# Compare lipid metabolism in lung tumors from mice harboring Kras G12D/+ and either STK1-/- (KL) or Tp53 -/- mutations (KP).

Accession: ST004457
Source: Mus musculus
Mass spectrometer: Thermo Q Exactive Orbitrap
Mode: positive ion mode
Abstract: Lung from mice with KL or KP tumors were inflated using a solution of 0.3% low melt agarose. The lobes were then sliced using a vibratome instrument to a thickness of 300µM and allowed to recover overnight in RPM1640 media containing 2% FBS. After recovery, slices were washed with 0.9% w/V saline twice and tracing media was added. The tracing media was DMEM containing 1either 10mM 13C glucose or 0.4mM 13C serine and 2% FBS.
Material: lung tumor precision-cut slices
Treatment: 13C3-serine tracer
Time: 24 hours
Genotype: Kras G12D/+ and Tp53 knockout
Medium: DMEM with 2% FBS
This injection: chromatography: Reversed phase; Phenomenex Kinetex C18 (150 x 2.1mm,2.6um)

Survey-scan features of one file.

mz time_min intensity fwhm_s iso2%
759.637 12.68 1.2e8 6 13
776.558 12.69 1.8e8 6 14
796.621 12.69 1.1e8 5 13
754.574 12.70 4.5e7 4 13
682.540 12.71 4.2e7 5 11
548.540 12.71 2.0e7 5 15
566.550 12.72 1.4e7 4 11
762.600 12.74 9.1e8 7 12
794.605 12.74 1.1e8 6 -
1524.194 12.74 2.2e7 4 43
784.583 12.74 1.1e7 8 -
720.554 12.75 1.4e7 6 15
794.709 12.76 2.5e7 6 14
1514.152 12.76 1.5e7 5 56
752.559 12.77 3.8e8 6 -
778.574 12.77 5.0e7 10 13
820.621 12.77 2.8e7 7 -
800.616 12.77 1.2e7 9 -
1504.111 12.77 1.1e7 4 59
770.605 12.79 4.3e7 7 -
732.590 12.79 1.9e7 7 -
658.540 12.79 3.0e7 5 10
558.509 12.79 2.6e7 5 6
822.637 12.79 1.5e7 8 16
523.472 12.80 7.3e7 5 6
728.559 12.80 6.2e7 7 5
785.653 12.83 1.2e8 7 13
797.624 12.83 4.4e7 6 5
634.540 12.83 2.9e7 6 11
754.574 12.84 1.1e8 5 12
772.621 12.85 5.2e7 8 14
1576.225 12.86 1.3e7 6 48
788.616 12.86 6.6e8 7 13
746.569 12.86 2.9e8 6 14
730.575 12.86 1.8e7 6 -
808.666 12.89 1.3e7 6 32
1599.278 12.90 9.9e6 5 62
811.668 12.91 1.2e9 7 17
838.631 12.91 7.4e7 12 14
796.585 12.91 6.0e7 6 26
814.677 12.93 4.5e7 7 4
833.650 12.93 1.5e7 7 18
761.653 12.94 1.6e7 7 31
568.566 12.95 9.3e6 5 -
549.487 12.96 6.0e7 7 -
584.524 12.96 4.3e7 7 9
831.694 12.99 2.4e7 7 -
550.491 12.99 2.3e7 7 -
828.691 13.00 1.2e7 6 17
641.514 13.01 1.3e7 5 8
846.754 13.02 1.1e8 14 20
658.540 13.02 1.0e8 5 9
773.652 13.02 2.0e7 7 14
849.764 13.03 1.0e8 15 16
772.585 13.03 1.9e7 9 16
787.669 13.03 1.7e7 7 36
814.631 13.04 1.5e8 8 15
971.789 13.08 3.1e7 18 -
873.764 13.08 2.5e7 17 -
837.684 13.08 2.2e7 9 -
776.616 13.08 1.2e7 7 14
923.780 13.09 3.8e8 16 19
920.770 13.12 3.3e8 17 27
634.540 13.12 1.1e8 6 8
970.785 13.12 4.2e7 19 -
617.513 13.12 2.8e7 5 -
870.754 13.12 2.0e7 20 -
599.503 13.12 1.7e7 6 8
874.767 13.12 1.5e7 17 -
704.559 13.12 1.4e7 6 9
838.687 13.12 1.2e7 8 -
798.637 13.12 1.1e7 10 13
746.605 13.13 1.0e8 6 8
973.795 13.13 4.4e7 19 21
864.647 13.13 1.8e7 10 18
972.792 13.13 1.1e7 19 -
928.734 13.13 1.1e7 15 19
822.601 13.13 1.0e7 7 -
925.725 13.13 9.8e6 15 29
644.597 13.15 4.2e7 6 10
684.556 13.15 2.8e7 6 11
610.540 13.16 1.8e8 6 9
575.503 13.16 1.2e8 5 8
799.668 13.16 5.3e7 13 16
626.587 13.16 3.8e7 6 9
840.647 13.16 2.9e7 9 -
615.495 13.16 1.2e7 5 -
822.637 13.16 1.2e7 12 -
593.514 13.16 9.2e6 5 12
748.621 13.20 5.5e7 7 12
816.694 13.21 3.1e7 6 5
565.566 13.22 2.1e7 5 7
802.632 13.22 9.3e6 9 -
730.574 13.23 9.4e7 6 10
772.621 13.23 2.3e7 7 8
780.590 13.24 4.9e7 6 13
660.556 13.25 4.5e7 6 11
643.529 13.25 8.5e6 6 12
824.652 13.27 3.4e7 7 14
825.684 13.27 8.9e6 7 -
664.624 13.27 1.0e7 6 10
690.618 13.28 2.8e7 13 15
568.535 13.28 1.2e7 5 9
848.616 13.28 1.0e7 5 19
603.572 13.28 1.0e7 5 10
784.666 13.29 4.2e7 5 29
766.655 13.29 1.2e7 5 34
636.556 13.30 6.7e7 6 10
732.590 13.30 2.5e7 6 13
890.663 13.30 1.7e7 6 19
774.637 13.31 2.9e7 6 -
601.519 13.31 2.8e7 5 8
804.590 13.31 1.4e7 6 -
782.607 13.33 1.1e7 6 16
787.669 13.34 6.0e8 6 19
809.650 13.34 1.1e7 5 -
810.682 13.34 4.3e7 5 26
792.670 13.34 1.3e7 5 31
771.638 13.36 1.0e7 6 -
1600.346 13.37 9.8e6 5 70
576.571 13.39 9.2e6 6 -
1626.361 13.41 2.8e7 6 61
813.684 13.41 1.6e9 9 18
822.739 13.41 2.9e7 8 14
835.666 13.43 2.6e7 13 17
790.632 13.44 2.3e7 8 16
867.666 13.46 1.0e7 15 -
609.630 13.47 1.8e7 5 -
866.663 13.48 2.1e7 15 -
627.641 13.48 2.0e7 5 8
800.653 13.51 9.5e6 12 -
551.503 13.52 3.6e8 6 8
586.540 13.52 1.6e8 6 8
591.495 13.52 1.5e7 5 8
904.734 13.52 1.1e7 14 -
824.652 13.52 1.1e7 8 15
900.783 13.53 2.8e8 15 7
816.647 13.53 3.7e7 9 12
569.514 13.53 1.5e7 6 9
899.780 13.57 4.9e8 15 -
896.770 13.57 4.1e8 17 23
901.725 13.57 1.1e7 17 -
603.590 13.58 1.3e7 6 -
620.597 13.59 3.2e7 6 9
830.708 13.60 1.9e7 6 17
602.587 13.61 3.2e7 6 -
839.700 13.61 1.6e8 7 19
850.785 13.62 1.5e7 23 28
861.764 13.62 9.3e6 19 19
853.795 13.63 2.3e7 23 20
812.697 13.63 1.1e7 6 -
833.710 13.63 9.2e6 7 20
625.519 13.64 1.5e7 6 -
642.545 13.65 5.3e7 6 5
798.682 13.65 8.5e6 5 31
858.754 13.66 9.0e6 17 -
612.556 13.67 7.9e7 6 8
789.684 13.67 7.3e7 7 42
646.613 13.68 2.6e8 7 12
628.602 13.68 2.2e8 7 12
577.519 13.68 8.7e7 6 8
668.595 13.68 1.3e7 6 16
842.663 13.72 2.7e7 15 14
815.699 13.73 2.2e8 8 43
802.688 13.73 7.8e7 8 -
801.684 13.76 1.4e8 8 -
618.545 13.76 7.0e7 6 8
686.571 13.76 2.6e7 6 12
644.561 13.77 1.2e8 6 -
601.519 13.77 4.3e7 5 -
627.534 13.77 4.1e7 6 8
645.564 13.80 5.3e7 6 4
655.603 13.80 1.6e7 6 10
649.516 13.80 1.0e7 5 7
866.663 13.80 8.5e6 7 -
666.639 13.81 2.9e7 6 10
827.700 13.81 2.7e7 13 15
850.632 13.81 1.3e7 7 18
999.811 13.81 1.1e7 16 32
996.801 13.81 8.3e6 17 -
594.545 13.84 8.4e6 6 -
645.545 13.87 1.1e7 5 11
662.571 13.88 5.1e7 6 10
892.678 13.88 2.0e7 7 15
949.795 13.90 1.4e8 20 20
946.786 13.90 1.1e8 23 28
620.561 13.90 5.0e7 5 9
880.734 13.90 1.2e7 15 -
875.780 13.91 3.6e8 17 -
873.773 13.91 2.9e8 17 -
603.534 13.91 5.6e7 8 8
868.680 13.91 3.0e7 8 15
878.789 13.92 1.4e7 17 -
638.572 13.93 5.9e7 10 8
872.770 13.95 4.8e8 17 -
877.725 13.95 1.8e7 15 21
877.786 13.95 6.0e7 17 -
843.722 13.95 9.1e6 8 16
596.561 13.97 1.4e7 6 11
579.535 13.97 8.5e6 6 8
